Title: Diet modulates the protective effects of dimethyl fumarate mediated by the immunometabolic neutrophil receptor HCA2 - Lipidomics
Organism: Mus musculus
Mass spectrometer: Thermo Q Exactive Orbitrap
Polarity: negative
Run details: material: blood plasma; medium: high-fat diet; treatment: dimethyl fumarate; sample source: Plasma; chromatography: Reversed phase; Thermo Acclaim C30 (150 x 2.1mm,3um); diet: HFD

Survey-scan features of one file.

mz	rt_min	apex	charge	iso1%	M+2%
315.0425	14.45	5.5e4	-	-	-
408.9077	14.45	5.2e4	-	-	-
384.9365	14.45	4.9e4	-	-	-
612.8714	14.45	4.8e4	-	-	-
680.8587	14.45	4.6e4	-	-	-
1138.5827	14.45	4.5e4	-	-	-
326.9039	14.45	4.4e4	-	-	-
564.9382	14.45	4.3e4	-	-	-
486.8510	14.45	4.2e4	-	-	-
540.8225	14.45	4.1e4	-	-	-
802.4899	14.45	4.0e4	3	92	-
466.9394	14.45	3.9e4	-	-	-
774.5845	14.45	3.9e4	-	-	-
860.8510	14.45	3.8e4	-	-	-
1072.7631	14.45	3.8e4	-	-	-
326.1885	14.45	3.8e4	-	-	-
806.8788	14.45	3.5e4	-	-	-
748.8467	14.45	3.4e4	-	-	-
1130.4869	14.45	3.4e4	-	-	-
632.9260	14.45	3.4e4	-	-	-
309.1741	14.45	3.2e4	-	-	-
874.8668	14.45	3.2e4	-	-	-
646.8594	14.45	3.2e4	-	-	-
923.5836	14.45	3.2e4	-	-	-
899.5874	14.45	3.2e4	-	-	-
792.6160	14.50	4.4e5	1	56	14
754.5772	14.50	2.0e5	1	49	-
1251.5877	14.50	1.1e5	1	68	-
896.6381	14.50	1.0e5	-	-	-
1319.5750	14.50	9.3e4	1	60	-
1387.5650	14.50	7.6e4	1	60	-
732.5946	14.50	6.9e4	1	47	-
864.6597	14.50	5.9e4	-	-	-
860.6023	14.50	4.5e4	-	-	-
409.3122	14.50	3.8e4	-	-	-
1105.5846	14.50	3.7e4	-	-	-
1066.5627	14.50	3.6e4	-	-	-
441.0893	14.50	3.5e4	-	-	-
928.5895	14.50	3.4e4	-	-	-
530.8675	14.50	3.4e4	-	-	-
783.6405	14.56	6.0e5	1	47	13
814.6445	14.56	5.9e5	1	53	-
766.5424	14.56	5.9e5	1	50	-
984.7103	14.56	5.6e5	1	60	24
979.6390	14.56	3.9e5	1	59	20
768.6386	14.56	3.3e5	1	51	-
862.5999	14.56	3.0e5	1	52	-
1047.6271	14.56	2.6e5	1	54	18
914.6585	14.56	2.4e5	-	-	-
836.6425	14.56	2.0e5	1	49	48
1115.6135	14.56	1.9e5	1	63	24
1183.6016	14.56	1.6e5	1	66	-
1052.6977	14.56	1.4e5	-	-	-
1470.9069	14.56	1.2e5	1	94	-
885.3796	14.56	9.4e4	-	-	-
864.5387	14.56	8.7e4	-	-	-
989.5948	14.56	7.1e4	-	-	-
1057.5829	14.56	5.1e4	-	-	-
930.5886	14.56	5.0e4	-	-	-
1125.5714	14.56	4.8e4	-	-	-
814.6000	14.61	7.0e5	1	51	-
796.5510	14.61	1.8e5	1	47	-
1144.5331	14.61	1.3e5	-	-	-
950.5248	14.61	1.2e5	1	52	-
882.5871	14.61	1.2e5	-	-	-
774.4172	14.61	1.2e5	-	-	-
784.4460	14.61	9.8e4	-	-	-
1018.5119	14.61	8.4e4	-	-	-
932.5262	14.61	7.4e4	-	-	-
1508.9236	14.61	5.5e4	1	95	-
498.7859	14.61	5.3e4	-	-	-
1000.5189	14.61	4.9e4	-	-	-
512.8016	14.61	4.7e4	-	-	-
1011.5734	14.61	4.5e4	-	-	-
352.8547	14.61	3.7e4	-	-	-
1068.5072	14.61	3.7e4	-	-	-
1261.5450	14.61	3.4e4	-	-	-
894.6620	14.66	7.3e5	1	59	18
818.6297	14.66	6.8e5	1	58	-
940.5701	14.66	4.1e5	1	52	-
1008.5587	14.66	2.7e5	1	62	-
1076.5451	14.66	2.0e5	-	-	-
1016.7297	14.66	1.6e5	1	67	-
962.6492	14.66	1.2e5	1	58	-
970.7244	14.66	9.6e4	-	-	-
1030.6379	14.66	6.5e4	-	-	-
954.6067	14.66	5.6e4	-	-	-
1022.5950	14.66	4.0e4	-	-	-
911.3947	14.71	1.3e5	-	-	-
886.6174	14.71	8.0e4	1	50	-
758.6090	14.71	7.8e4	-	-	-
1098.6246	14.71	4.3e4	-	-	-
1197.6118	14.75	6.4e5	1	54	21
914.5534	14.75	5.6e5	1	53	-
982.5385	14.75	4.0e5	-	-	-
1265.5998	14.75	3.3e5	-	-	-
1050.5270	14.75	2.7e5	-	-	-
1333.5867	14.75	2.4e5	1	55	-
1401.5740	14.75	1.7e5	-	-	-
1591.2510	14.80	6.7e5	1	85	48
1130.6277	14.80	6.6e5	-	-	-
1942.2988	14.80	5.5e5	1	104	67
1139.5797	14.80	4.6e5	1	78	40
704.5613	14.80	4.1e5	-	-	-
2010.2871	14.80	4.0e5	1	79	52
1025.5890	14.80	3.5e5	1	65	-
936.6310	14.80	3.0e5	1	71	-
2755.9550	14.80	2.9e5	-	-	-
983.6204	14.80	2.5e5	-	-	-
1207.5701	14.80	2.5e5	-	-	-
1051.6096	14.80	2.1e5	-	-	-
2686.9692	14.80	1.8e5	1	167	-
842.6297	14.80	1.8e5	-	-	-
1153.5994	14.80	1.7e5	-	-	-
872.6396	14.80	1.7e5	-	-	-
2078.2738	14.80	1.7e5	1	136	-
1275.5517	14.80	1.5e5	-	-	-
1010.6388	14.80	1.5e5	-	-	-
1119.5947	14.80	1.4e5	-	-	-
1103.5314	14.80	1.3e5	-	-	-
1078.6256	14.80	1.3e5	-	-	-
1211.6326	14.80	1.1e5	-	-	-
1161.5672	14.80	9.2e4	-	-	-
1279.6154	14.80	8.6e4	-	-	-
2552.0047	14.85	6.5e5	1	66	-
1071.5930	14.85	6.3e5	1	62	26
939.6790	14.85	6.1e5	1	66	26
901.7032	14.85	5.3e5	1	53	-
1017.6209	14.85	4.9e5	1	54	24
2619.9885	14.85	4.7e5	1	86	-
924.5056	14.85	4.2e5	1	56	-
915.6348	14.85	4.0e5	1	55	46
957.6035	14.85	3.7e5	1	49	-
824.6635	14.85	3.6e5	1	40	-
1817.2894	14.85	3.0e5	1	76	-
1007.6646	14.85	2.9e5	1	69	-
1885.2751	14.85	2.8e5	1	68	-
1002.6054	14.85	2.6e5	-	-	-
1952.2582	14.85	2.3e5	1	101	52
667.5156	14.85	2.2e5	-	-	-
1143.6404	14.85	2.1e5	-	-	-
1681.3228	14.85	2.1e5	1	118	-
798.5984	14.85	2.0e5	1	50	-
969.6885	14.85	1.9e5	-	-	-
2021.2413	14.85	1.5e5	-	-	-
438.0979	14.85	1.2e5	-	-	-
1001.6115	14.85	1.1e5	-	-	-
1037.6779	14.85	1.1e5	-	-	-
1085.6070	14.85	1.0e5	-	-	-
899.6875	14.85	9.8e4	-	-	-
1123.6098	14.85	9.2e4	-	-	-
459.3272	14.85	6.8e4	-	-	-
794.6511	14.89	7.1e5	-	-	-
1611.6243	14.89	7.1e5	-	-	-
1483.4065	14.89	7.0e5	-	-	-
2295.5717	14.89	6.4e5	1	157	-
920.6759	14.89	5.1e5	1	71	23
742.5400	14.89	5.0e5	1	43	-
1578.1326	14.89	4.9e5	-	-	-
874.6666	14.89	4.9e5	1	58	-
857.7455	14.89	4.8e5	1	57	-
1204.2829	14.89	4.5e5	2	125	-
1679.1157	14.89	4.5e5	-	-	-
1679.6135	14.89	4.4e5	-	-	-
1646.1230	14.89	4.2e5	-	-	-
361.1632	14.89	4.0e5	1	23	-
1238.2764	14.89	3.8e5	2	109	-
293.1756	14.89	3.7e5	1	24	-
1272.7740	14.89	3.7e5	-	-	-
1644.6194	14.89	3.3e5	2	197	-
960.7054	14.89	3.2e5	1	51	-
2363.5633	14.89	3.2e5	1	129	-
1576.6278	14.89	3.0e5	2	287	-
942.6530	14.89	2.2e5	1	57	-
1524.9144	14.89	2.2e5	-	-	-
987.6332	14.89	1.8e5	-	-	-
802.5629	14.89	1.8e5	-	-	-
1273.2716	14.89	1.8e5	-	-	-
1730.3142	14.89	1.4e5	-	-	-
788.6188	14.89	1.3e5	-	-	-
908.6407	14.89	1.2e5	1	67	-
1105.8540	14.89	1.1e5	-	-	-
1055.6231	14.89	9.8e4	-	-	-
1343.5409	14.89	9.6e4	-	-	-
1105.6630	14.89	8.7e4	-	-	-
664.5895	14.95	5.7e5	-	-	-
1466.9088	14.95	4.9e5	1	90	40
1618.8766	14.95	4.7e5	1	81	53
1063.6455	14.95	3.8e5	-	-	-
798.5661	14.95	3.3e5	-	-	-
1131.6310	14.95	2.4e5	-	-	-
1075.6556	14.95	2.1e5	1	55	-
1306.7676	14.95	1.9e5	-	-	-
1208.5724	14.95	1.5e5	-	-	-
1070.5930	14.95	9.7e4	-	-	-
666.5123	15.00	4.4e5	-	-	-
864.6124	15.00	4.0e5	1	48	-
928.6277	15.00	2.3e5	1	62	-
1648.3010	15.00	2.1e5	-	-	-
1266.6037	15.00	1.9e5	-	-	-
